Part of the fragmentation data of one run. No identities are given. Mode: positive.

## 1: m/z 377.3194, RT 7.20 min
{"mzs": [135.1207, 149.1367, 157.1045, 158.1071, 159.1217, 213.1617, 235.1435, 250.1686, 252.1857, 377.3194],
 "intensities": [12, 19, 100, 19, 61, 12, 11, 12, 16, 65]}

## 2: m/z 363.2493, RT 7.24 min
{"mzs": [133.1035, 135.1184, 145.1042, 202.1065, 222.1428, 234.2236, 235.1330, 236.1390, 275.1587, 322.2722],
 "intensities": [9, 7, 11, 8, 8, 8, 100, 16, 15, 8]}

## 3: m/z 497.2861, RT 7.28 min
{"mzs": [123.0463, 135.0850, 167.0692, 185.0853, 191.1818, 313.2859, 494.5680, 495.2901, 495.5673, 497.2848],
 "intensities": [12, 12, 10, 16, 8, 12, 13, 11, 36, 100]}

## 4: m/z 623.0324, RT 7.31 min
{"mzs": [393.9705, 415.9712, 455.9855, 475.9922, 477.9883, 538.2553, 540.0051, 558.0165, 565.2457, 623.0311],
 "intensities": [20, 14, 17, 19, 36, 27, 96, 31, 20, 100]}

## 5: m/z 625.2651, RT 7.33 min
{"mzs": [455.9871, 477.9900, 538.2567, 540.0071, 541.0088, 558.0157, 565.2459, 622.0304, 623.0329, 625.2669],
 "intensities": [4, 7, 12, 17, 5, 7, 7, 100, 34, 10]}

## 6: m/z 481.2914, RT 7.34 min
{"mzs": [147.1210, 165.0924, 193.1223, 207.1002, 237.1166, 349.1987, 350.2014, 355.2253, 356.2296, 481.2902],
 "intensities": [4, 15, 8, 5, 6, 60, 27, 70, 15, 100]}

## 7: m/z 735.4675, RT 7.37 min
{"mzs": [184.0753, 185.0792, 263.1264, 407.2404, 423.2306, 447.2351, 461.2522, 487.2634, 575.3597, 647.3763],
 "intensities": [100, 25, 29, 28, 24, 28, 24, 44, 33, 38]}

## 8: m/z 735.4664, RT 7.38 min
{"mzs": [184.0752, 447.2357, 461.2506, 463.2671, 487.2669, 501.2823, 575.3555, 607.3454, 613.3726, 647.3779],
 "intensities": [46, 81, 40, 58, 100, 39, 67, 34, 33, 96]}

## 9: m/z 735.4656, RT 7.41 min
{"mzs": [184.0753, 407.2403, 423.2357, 435.2338, 447.2346, 487.2665, 573.3443, 575.3564, 607.3434, 647.3718],
 "intensities": [100, 46, 59, 57, 70, 47, 41, 77, 38, 53]}

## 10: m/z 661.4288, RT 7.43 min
{"mzs": [207.1017, 208.2067, 221.1133, 267.1216, 317.2084, 323.1862, 324.1883, 333.2019, 501.3188, 661.4261],
 "intensities": [64, 45, 37, 41, 82, 38, 36, 58, 100, 41]}

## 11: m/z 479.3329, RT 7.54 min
{"mzs": [169.0509, 226.1197, 239.1261, 253.1420, 295.1865, 339.2104, 351.2136, 391.2450, 392.2448, 479.3363],
 "intensities": [27, 11, 100, 26, 23, 16, 59, 74, 14, 11]}

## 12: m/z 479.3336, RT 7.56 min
{"mzs": [138.0571, 239.1248, 281.1712, 293.1365, 351.2132, 352.2163, 353.2235, 391.2444, 392.2506, 479.3344],
 "intensities": [4, 13, 6, 5, 100, 19, 6, 17, 7, 4]}

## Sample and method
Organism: Trachymyrmex septentrionalis
Mass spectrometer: impact
This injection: extract: dichloromethane-methanol 2:1; treatment: Trichoderma sp. JKS1884
Dataset: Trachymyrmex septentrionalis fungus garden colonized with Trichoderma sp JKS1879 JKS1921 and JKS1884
